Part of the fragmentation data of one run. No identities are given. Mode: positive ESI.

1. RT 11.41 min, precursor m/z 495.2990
MAIN PEAKS, over 10%	495.3021
OTHER PEAKS, up to 10%	81.0338 112.9985 175.1336 252.8715 313.9693 337.7378 361.1811 383.2056 388.1240 390.0912 425.7831 455.1685 475.3250

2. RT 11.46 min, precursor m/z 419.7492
MAIN PEAKS, over 10%	124.9991 153.9872 163.0117 181.0240 184.0735 189.0017 192.0405 193.0559 197.0082 204.0254 229.0349 253.0707 337.1673 361.1762

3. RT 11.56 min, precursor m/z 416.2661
MAIN PEAKS, over 10%	97.0288 145.0496 184.0808 223.0303 233.0746 236.9935 394.7549 395.7510 396.2528 396.7565 397.2568 404.7601 405.7580 406.2612

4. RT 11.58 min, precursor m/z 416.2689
MAIN PEAKS, over 10%	97.0309 158.9998 184.0766 189.0062 214.0406 263.0516 394.7517 395.7570 396.2608 396.7512 404.7586 405.2632 405.7531 406.7516

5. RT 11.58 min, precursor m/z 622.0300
MAIN PEAKS, over 10%	619.3701 622.0317
OTHER PEAKS, up to 10%	228.9046 245.9376 269.9391 287.9409 308.9461 331.9536 349.9597 351.9643 393.9655 477.9887 558.0218 619.4549

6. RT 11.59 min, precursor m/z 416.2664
MAIN PEAKS, over 10%	97.1016 124.9997 157.0129 184.0721 206.0338 219.0065 334.1908 355.2073 395.7559 396.2517 404.7512 405.2599 405.7527 406.7885

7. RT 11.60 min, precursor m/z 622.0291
MAIN PEAKS, over 10%	619.3679 622.0304
OTHER PEAKS, up to 10%	227.9236 285.9572 289.9452 393.9756 411.9699 477.9886 495.0201 540.0101 558.0272 618.9070 619.4531 620.3664

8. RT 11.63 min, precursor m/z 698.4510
MAIN PEAKS, over 10%	87.0443 184.0733 695.9778 696.4804 698.4531
OTHER PEAKS, up to 10%	203.1347 229.1392 262.1802 283.1495 436.1577 675.4354 695.4457 695.4808 696.2198

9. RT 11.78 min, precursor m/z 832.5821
MAIN PEAKS, over 10%	146.9823 184.0743 649.5161 650.5283 651.5344 773.5086 830.5615 832.5791
OTHER PEAKS, up to 10%	125.0003 647.4989 771.5007 772.4972 774.5220 775.5125

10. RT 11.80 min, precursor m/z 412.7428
MAIN PEAKS, over 10%	228.9433 358.1672 410.4730
OTHER PEAKS, up to 10%	81.0745 163.0161 164.9991 166.9977 215.9661 233.9646 268.2744 279.9633 341.1539 361.1707 412.7436

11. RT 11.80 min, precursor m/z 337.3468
MAIN PEAKS, over 10%	337.3469
OTHER PEAKS, up to 10%	81.0621 83.0825 95.0875 97.0974 105.0440 109.1019 184.0719 265.2520 266.8983 267.2719 294.8683 299.1674 319.3334

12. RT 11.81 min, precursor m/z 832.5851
MAIN PEAKS, over 10%	146.9818 184.0735 649.5124 650.5174 771.4860 773.5050 830.5682 832.5788
OTHER PEAKS, up to 10%	86.0919 185.0782 627.5315 647.5050 651.5287 828.5519

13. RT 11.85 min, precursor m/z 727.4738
MAIN PEAKS, over 10%	87.0445 184.0746 589.5533 725.0014 725.4884 727.4742
OTHER PEAKS, up to 10%	124.9999 203.1294 590.5532 685.4265 725.1396

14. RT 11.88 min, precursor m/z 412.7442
MAIN PEAKS, over 10%	191.0339 410.4680
OTHER PEAKS, up to 10%	104.0631 128.1093 130.9998 137.1379 153.1623 155.9914 156.9677 163.9819 267.2677 339.0165 358.1873 398.7446

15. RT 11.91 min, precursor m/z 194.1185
MAIN PEAKS, over 10%	123.1054 194.1200
OTHER PEAKS, up to 10%	135.0445 136.0512

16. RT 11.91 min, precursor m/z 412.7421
MAIN PEAKS, over 10%	85.0982 233.9659 254.2504 410.4740
OTHER PEAKS, up to 10%	81.0668 109.0988 115.0565 170.9998 233.0427 243.0271 245.2972 347.0119 365.8520 385.0269

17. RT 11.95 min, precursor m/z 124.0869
MAIN PEAKS, over 10%	124.0856
OTHER PEAKS, up to 10%	83.0617

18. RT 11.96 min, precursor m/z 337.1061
MAIN PEAKS, over 10%	174.9869 206.8889 278.1871 335.1393 337.1015
OTHER PEAKS, up to 10%	123.1175 182.1927 214.8786 237.1210 249.9142 251.2316 269.1361 294.9036 335.1851

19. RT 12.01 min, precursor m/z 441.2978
MAIN PEAKS, over 10%	441.2986
OTHER PEAKS, up to 10%	86.0959 135.1081 162.9007 173.1306 175.0007 219.1038 285.0252 302.8348 330.7386 370.1639 397.7619 439.2788 439.5026

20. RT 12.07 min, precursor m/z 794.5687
MAIN PEAKS, over 10%	184.0738 291.2186 341.3085 605.5458 606.5610 649.5275 653.5566 654.5530 655.5663 790.5424 791.5457 792.5422 792.5898 794.5650

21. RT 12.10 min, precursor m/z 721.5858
MAIN PEAKS, over 10%	184.0740 577.5208 578.5250 579.5272 718.5411 719.5479 721.5817
OTHER PEAKS, up to 10%	125.0021 185.0741 264.2695 265.2710 308.2910 700.5599 719.9907

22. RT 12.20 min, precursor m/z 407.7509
MAIN PEAKS, over 10%	86.0966 170.9962 171.0139 173.0154 174.9905 176.9844 184.0751 189.0092 191.0008 196.0687 203.0245 337.1718 339.1681 407.7448

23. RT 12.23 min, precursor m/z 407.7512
MAIN PEAKS, over 10%	124.9997 140.9904 143.0042 155.0014 163.0136 184.0738 185.0803 335.1563 337.1697 339.1655 405.1770 407.7507
OTHER PEAKS, up to 10%	189.0078 191.0034

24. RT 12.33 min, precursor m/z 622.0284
MAIN PEAKS, over 10%	619.3728 622.0302
OTHER PEAKS, up to 10%	226.2521 257.1802 258.2885 330.7258 477.9954 540.0162 558.0164 573.3603 575.3600 599.0740 618.9103 620.3723

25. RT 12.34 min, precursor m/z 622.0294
MAIN PEAKS, over 10%	619.3702 620.3644 622.0317
OTHER PEAKS, up to 10%	238.9785 245.9343 391.9908 413.9779 455.9792 477.9943 540.0143 540.9608 542.0166 574.3765 618.4572

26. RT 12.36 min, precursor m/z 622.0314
MAIN PEAKS, over 10%	619.3785 622.0276
OTHER PEAKS, up to 10%	87.0438 210.9230 329.9665 332.9521 336.9495 339.2815 373.9382 477.9931 540.0006 619.2349 619.4398 620.3660

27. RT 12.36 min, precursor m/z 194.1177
MAIN PEAKS, over 10%	135.0438 194.1162
OTHER PEAKS, up to 10%	151.9446 169.9462 176.0851

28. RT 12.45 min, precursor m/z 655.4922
MAIN PEAKS, over 10%	133.0854 653.4529 655.4917
OTHER PEAKS, up to 10%	81.0688 120.0905 144.0726 186.0746 265.2740 319.2271 375.2554 419.2407 612.9269 653.4288 653.7786

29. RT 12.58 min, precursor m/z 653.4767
MAIN PEAKS, over 10%	653.4771
OTHER PEAKS, up to 10%	144.1213 175.1315 207.1703 257.9502 264.2634 299.2961 317.2093 318.2190 346.0482 369.2615 373.2365 596.2073 633.6365

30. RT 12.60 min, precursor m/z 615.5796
MAIN PEAKS, over 10%	615.5804
OTHER PEAKS, up to 10%	97.0618 145.0416 189.1602 205.9236 260.2009 306.8765 325.1483 515.3123 540.2943 547.4782 590.3843 612.3876 613.4789

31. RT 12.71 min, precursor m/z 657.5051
MAIN PEAKS, over 10%	655.4659 657.5084
OTHER PEAKS, up to 10%	87.0434 203.1227 242.2861 291.2377 321.2423 337.2783 377.2702 598.4004 599.3777 600.3986 654.4727 655.3954

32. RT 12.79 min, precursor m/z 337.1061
MAIN PEAKS, over 10%	281.1155 337.1101
OTHER PEAKS, up to 10%	99.0827 138.1425 142.1236 151.0986 162.1394 165.0403 184.9886 199.1501 270.0642 296.3308 335.1945 335.2365

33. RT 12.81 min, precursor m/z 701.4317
MAIN PEAKS, over 10%	184.0752 698.4499 701.4296
OTHER PEAKS, up to 10%	157.0994 371.0939 538.3455 561.4918 562.5003 563.4888 575.5155 681.4545 698.8710 698.9602 699.4575

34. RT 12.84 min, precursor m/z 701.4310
MAIN PEAKS, over 10%	184.0752 561.4827 698.4399 698.9618 699.4703 701.4318
OTHER PEAKS, up to 10%	185.1145 277.0882 337.2774 452.2990 519.5640 565.5536 617.3953 681.4583

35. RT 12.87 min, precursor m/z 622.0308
MAIN PEAKS, over 10%	619.3637 619.4376 620.3704 622.0320
OTHER PEAKS, up to 10%	289.9460 316.9576 393.9669 415.9787 540.0090 552.9139 573.3636 618.5930 618.9290 620.5171

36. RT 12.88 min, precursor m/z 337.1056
MAIN PEAKS, over 10%	143.0008 174.9816 178.0403 187.1292 335.1826 337.1067
OTHER PEAKS, up to 10%	101.0733 162.9033 171.0197 237.0686 296.3342 310.0988 335.2172

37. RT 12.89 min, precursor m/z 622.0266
MAIN PEAKS, over 10%	393.9686 574.3567 618.5192 619.3636 620.3406 622.0298
OTHER PEAKS, up to 10%	114.0666 269.9320 331.9524 365.9201 373.9634 455.9846 573.3654 620.3765

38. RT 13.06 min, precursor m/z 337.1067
MAIN PEAKS, over 10%	117.9611 123.1250 188.0715 264.9039 268.0998 335.2241 337.1064
OTHER PEAKS, up to 10%	80.9463 83.0769 121.0970 203.0695 235.0146 247.9097 294.0592

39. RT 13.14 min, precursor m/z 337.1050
MAIN PEAKS, over 10%	337.1044
OTHER PEAKS, up to 10%	166.1317 167.1811 178.0928 181.0320 193.0920 202.0110 233.9007 288.8828 289.1132 324.2486 335.0398 335.1494 335.1969

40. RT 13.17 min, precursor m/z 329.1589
MAIN PEAKS, over 10%	235.8939 245.8769 253.9138 262.8993 263.8942 263.9644 280.8981 281.9042 282.9016 282.9277 286.9068 307.6929 327.1261 327.1702

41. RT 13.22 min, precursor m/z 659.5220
MAIN PEAKS, over 10%	657.5040 659.5248
OTHER PEAKS, up to 10%	118.0945 136.0622 146.0750 321.2396 326.2465 330.8152 620.6316 639.6069 649.4462 656.6067 657.1595 657.3779

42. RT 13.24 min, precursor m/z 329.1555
MAIN PEAKS, over 10%	158.9592 194.8683 213.8805 242.8453 244.8906 263.8937 280.9160 281.9026 282.9878 283.9023 285.9357 286.3142 327.1831 329.1580

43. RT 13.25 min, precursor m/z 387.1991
MAIN PEAKS, over 10%	184.8901 385.2508 387.2003
OTHER PEAKS, up to 10%	90.9741 125.0014 165.9868 186.0428 200.0063 244.9902 310.2597 311.8228 337.8202 368.7822 384.2637

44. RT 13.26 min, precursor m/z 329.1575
MAIN PEAKS, over 10%	221.8688 239.8878 262.8962 263.9104 281.8986 286.3056 327.2148 329.1591
OTHER PEAKS, up to 10%	117.9650 151.0993 190.9067 240.0136 264.8947 327.2600

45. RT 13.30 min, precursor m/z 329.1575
MAIN PEAKS, over 10%	162.9072 245.8848 251.9017 263.8933 264.8941 281.9011 329.1576
OTHER PEAKS, up to 10%	117.9600 118.9687 125.0164 190.8988 194.0069 229.8984 270.2800

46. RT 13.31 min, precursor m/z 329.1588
MAIN PEAKS, over 10%	158.9638 221.8686 253.9164 263.8869 264.8955 281.9009 286.9035 329.1577
OTHER PEAKS, up to 10%	122.9657 217.8849 230.8941 280.9180 283.1633 303.9158

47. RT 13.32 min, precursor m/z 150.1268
MAIN PEAKS, over 10%	150.1289
OTHER PEAKS, up to 10%	80.9508 82.9423 122.0955

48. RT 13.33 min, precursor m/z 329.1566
MAIN PEAKS, over 10%	90.9761 263.8932 281.8990 329.1576
OTHER PEAKS, up to 10%	115.9636 155.0393 161.9209 190.9046 194.8646 217.8832 235.8988 237.0900 254.9068 285.8214

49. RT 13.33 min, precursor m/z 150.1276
MAIN PEAKS, over 10%	145.9503 150.1265
OTHER PEAKS, up to 10%	80.9473 91.0542

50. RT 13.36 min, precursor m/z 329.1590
MAIN PEAKS, over 10%	97.1045 134.9995 185.0490 232.8566 241.1681 258.8867 258.9457 263.8888 280.9107 281.9026 283.1366 283.1625 327.2537 329.1590

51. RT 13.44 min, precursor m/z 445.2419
MAIN PEAKS, over 10%	443.3282 445.2413
OTHER PEAKS, up to 10%	81.0685 82.9460 169.9998 194.0875 244.8370 256.0793 331.1204 339.1730 341.1946 389.7220 399.2446 443.0073

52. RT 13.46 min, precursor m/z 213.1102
MAIN PEAKS, over 10%	130.0725 130.0886 213.1107
OTHER PEAKS, up to 10%	80.9515 141.1206 170.1974

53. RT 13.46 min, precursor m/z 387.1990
MAIN PEAKS, over 10%	101.0707 339.2037 341.1987 385.2567 387.1976
OTHER PEAKS, up to 10%	90.9770 199.1332 223.0585 248.2472 304.6690 319.2278 355.2031 385.0287 385.0932

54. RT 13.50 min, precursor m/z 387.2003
MAIN PEAKS, over 10%	341.1928 385.2578 387.1983
OTHER PEAKS, up to 10%	87.0549 204.9992 217.1104 219.0320 227.0855 283.1545 295.1822 317.0273 327.0767 339.3346 385.3181

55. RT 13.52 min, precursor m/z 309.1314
MAIN PEAKS, over 10%	138.8885 270.8753 307.2043 309.1322
OTHER PEAKS, up to 10%	90.9757 213.2342 240.8945 243.9053 255.8822 257.9013 258.9140 266.2669 307.0218

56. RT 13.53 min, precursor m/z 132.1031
MAIN PEAKS, over 10%	79.9948 85.0829 86.0963 97.0104 100.0003 106.0179 109.0033 111.0217 117.9547 121.0236 121.9684 122.9622 132.1015

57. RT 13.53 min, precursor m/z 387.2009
MAIN PEAKS, over 10%	305.3182 323.7186 341.1953 342.1896 384.7030 385.1916 385.2542 385.3144 387.1988
OTHER PEAKS, up to 10%	191.9896 261.0701 303.0924 318.9597 370.7877

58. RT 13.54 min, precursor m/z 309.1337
MAIN PEAKS, over 10%	270.2791 309.1322
OTHER PEAKS, up to 10%	94.0372 109.1036 140.9011 145.9875 191.1342 203.0790 246.2161 288.6839 288.8536 291.1659 307.2092 307.2702

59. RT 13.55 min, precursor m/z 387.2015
MAIN PEAKS, over 10%	231.0561 341.2012 385.2572 385.2983 387.1982
OTHER PEAKS, up to 10%	80.9460 115.9616 181.9506 247.2416 263.0616 265.2409 341.1453 342.2004 377.4519

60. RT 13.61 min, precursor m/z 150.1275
MAIN PEAKS, over 10%	110.0567 150.1266
OTHER PEAKS, up to 10%	80.9483 82.9431 91.0532 109.0811 123.0969 124.0767 133.0759

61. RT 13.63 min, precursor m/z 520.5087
MAIN PEAKS, over 10%	252.2697 264.2697 265.2751 282.2788 520.5058
OTHER PEAKS, up to 10%	95.0835 256.2661 283.2777 502.4991 518.4426

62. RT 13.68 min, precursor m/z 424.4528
MAIN PEAKS, over 10%	424.4536
OTHER PEAKS, up to 10%	183.0695 184.0719 200.2065 201.2074 215.2230 229.2434 256.2662 298.1492 341.1940 377.9842 405.0069 409.8384 422.2139

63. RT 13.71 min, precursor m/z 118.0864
MAIN PEAKS, over 10%	116.9718 118.0868
OTHER PEAKS, up to 10%	117.0649 117.6311 118.2388

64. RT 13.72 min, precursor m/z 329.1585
MAIN PEAKS, over 10%	90.9749 115.9664 132.9884 143.0869 221.8667 235.8857 263.8914 281.9040 286.8940 327.0486 327.1904 329.1577
OTHER PEAKS, up to 10%	162.9078 240.8521

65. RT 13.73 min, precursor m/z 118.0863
MAIN PEAKS, over 10%	116.9739 117.9600 118.0875

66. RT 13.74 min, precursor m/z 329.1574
MAIN PEAKS, over 10%	90.9773 118.9687 150.0659 190.9063 245.8764 262.8924 263.8959 264.8884 279.9062 281.8968 286.3089 295.6876 305.6966 329.1568

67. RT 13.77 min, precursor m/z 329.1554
MAIN PEAKS, over 10%	90.9744 263.8819 281.9085 329.1601
OTHER PEAKS, up to 10%	80.9492 97.0646 137.1064 158.9700 198.1021 230.8987 253.9057 265.8966 303.8220 304.9132

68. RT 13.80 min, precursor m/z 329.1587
MAIN PEAKS, over 10%	87.0482 117.9577 158.9661 190.9008 232.8764 237.8708 247.8787 263.8896 263.9116 264.8852 280.9014 281.8783 281.9041 329.1566

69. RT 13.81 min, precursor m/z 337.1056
MAIN PEAKS, over 10%	80.9539 107.9675 139.9653 155.0052 335.1868 335.2088 337.1063
OTHER PEAKS, up to 10%	109.0975 153.1624 170.9673 177.1669 265.2571 311.9738 326.9337

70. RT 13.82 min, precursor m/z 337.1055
MAIN PEAKS, over 10%	83.0815 335.2305 337.1056
OTHER PEAKS, up to 10%	107.9677 111.1195 118.9644 184.8888 198.9149 219.1761 227.0118 251.1244 259.0467 320.1855 335.2953

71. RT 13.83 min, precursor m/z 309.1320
MAIN PEAKS, over 10%	80.9449 139.1479 190.8976 213.0635 261.9835 267.0024 270.2732 274.9037 309.1325
OTHER PEAKS, up to 10%	135.1057 138.9047 242.8496 266.1642 307.2358

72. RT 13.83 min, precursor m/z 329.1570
MAIN PEAKS, over 10%	263.8935 280.9182 283.1514 327.2937 329.1589
OTHER PEAKS, up to 10%	90.9741 158.9631 190.9014 201.0309 260.9436 264.8881 293.9450 310.3238 327.2477

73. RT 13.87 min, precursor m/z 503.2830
MAIN PEAKS, over 10%	457.2677 458.2800 501.3373 503.2851
OTHER PEAKS, up to 10%	168.1412 190.8984 216.0650 261.0397 343.1665 366.9876 374.1122 411.2892 457.9715 459.2641

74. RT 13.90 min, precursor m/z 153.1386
MAIN PEAKS, over 10%	153.1372
OTHER PEAKS, up to 10%	85.0398 125.0901 136.0415

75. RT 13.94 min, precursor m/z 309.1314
MAIN PEAKS, over 10%	242.8497 309.1332
OTHER PEAKS, up to 10%	82.9466 90.9698 140.0707 188.0017 211.1994 223.1229 249.2318 250.8961 269.1666 284.9952 307.0857 307.1926

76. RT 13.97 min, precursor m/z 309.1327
MAIN PEAKS, over 10%	80.9479 141.0293 203.9924 263.0048 270.2879 307.2274 309.1320
OTHER PEAKS, up to 10%	83.0859 120.0432 169.0414 270.9578 284.9942 307.1253

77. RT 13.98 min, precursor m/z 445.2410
MAIN PEAKS, over 10%	443.3228 445.2442
OTHER PEAKS, up to 10%	107.9686 242.8469 262.9942 339.1657 341.2017 353.2299 399.2312 400.2456 405.0091 407.0237 419.9742 443.2679

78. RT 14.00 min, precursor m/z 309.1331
MAIN PEAKS, over 10%	80.9452 81.0686 140.0648 249.1629 266.9944 309.1302
OTHER PEAKS, up to 10%	90.9768 118.0891 174.1396 253.0499 268.9772 269.8890 293.2821 307.1725

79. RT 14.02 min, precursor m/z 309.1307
MAIN PEAKS, over 10%	80.9448 228.1509 240.9039 268.3032 270.2694 307.1919 309.1311
OTHER PEAKS, up to 10%	140.9023 142.9039 179.1039 217.9943 238.2088 268.0125 268.1447

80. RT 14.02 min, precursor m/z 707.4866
MAIN PEAKS, over 10%	639.4983 640.4999 641.5008 704.4630 704.9695 705.4717 705.8061
OTHER PEAKS, up to 10%	117.9563 203.1243 283.2654 643.5192 687.1221 704.1520 705.1633

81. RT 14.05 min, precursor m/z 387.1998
MAIN PEAKS, over 10%	385.2572 387.1998
OTHER PEAKS, up to 10%	184.8902 218.9117 230.9475 250.9522 272.0959 275.9331 294.3596 300.2631 333.8274 341.1643 341.1997 385.2965

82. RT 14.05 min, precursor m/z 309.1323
MAIN PEAKS, over 10%	82.9436 90.9765 142.8904 309.1293
OTHER PEAKS, up to 10%	131.0842 140.9744 240.9990 242.8447 262.1532 263.0715 291.3343 307.1103 307.1621 307.1906

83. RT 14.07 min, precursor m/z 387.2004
MAIN PEAKS, over 10%	385.2588 387.1970
OTHER PEAKS, up to 10%	80.9482 90.9759 101.0708 126.0262 163.9765 219.0278 341.1929 361.1102 384.7102 385.0077 385.1991 385.3511

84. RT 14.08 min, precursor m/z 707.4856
MAIN PEAKS, over 10%	639.4988 640.5040 704.4847 705.4669 705.8101
OTHER PEAKS, up to 10%	551.3375 639.4114 640.4292 641.4962 686.1176 686.4557 704.9749 705.5302 707.4828

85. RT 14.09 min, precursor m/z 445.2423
MAIN PEAKS, over 10%	191.1393 399.2416 443.2625 443.3005 445.2404
OTHER PEAKS, up to 10%	89.0500 90.9799 107.9617 117.9632 190.9082 212.8266 308.2335 371.2149 442.3202

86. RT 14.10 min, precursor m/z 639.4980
MAIN PEAKS, over 10%	639.4968
OTHER PEAKS, up to 10%	157.1170 272.6998 337.2802 338.2736 342.3114 433.2468 560.3679 574.5142 591.2712 635.5410 636.1965 636.3851 637.9335

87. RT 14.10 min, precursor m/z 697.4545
MAIN PEAKS, over 10%	80.9479 82.9444 359.2552 639.5007 640.4985 697.4507
OTHER PEAKS, up to 10%	117.0958 200.1286 247.8367 264.2680 349.8996 378.2288 575.5206 642.4158

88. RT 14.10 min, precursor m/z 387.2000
MAIN PEAKS, over 10%	341.1894 385.2281 385.2577 385.2886 387.2006
OTHER PEAKS, up to 10%	80.9462 140.0789 147.0089 158.9668 190.9059 218.9267 261.2358 314.1736 385.1441

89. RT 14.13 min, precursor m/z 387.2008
MAIN PEAKS, over 10%	341.1950 385.2571 387.2014
OTHER PEAKS, up to 10%	80.9427 90.9778 132.9892 184.8833 283.1189 283.1501 321.1490 339.3471 342.1948 368.2094 385.1909

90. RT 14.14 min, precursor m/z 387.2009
MAIN PEAKS, over 10%	385.2565 385.2997 387.2021
OTHER PEAKS, up to 10%	80.9490 89.0605 133.9731 183.0947 188.9200 194.9791 217.1227 239.2428 341.1852 345.1620 385.3875

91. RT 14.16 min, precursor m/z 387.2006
MAIN PEAKS, over 10%	385.2581 387.1974
OTHER PEAKS, up to 10%	80.9492 140.9860 165.1282 216.9218 226.9345 227.1416 254.2165 283.2700 329.0984 341.1897 385.1292 385.1620

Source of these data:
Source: Mus musculus
Mass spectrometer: maXis
Sample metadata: treatment: poly I:C, Streptococcus; material: small intestine
Dataset: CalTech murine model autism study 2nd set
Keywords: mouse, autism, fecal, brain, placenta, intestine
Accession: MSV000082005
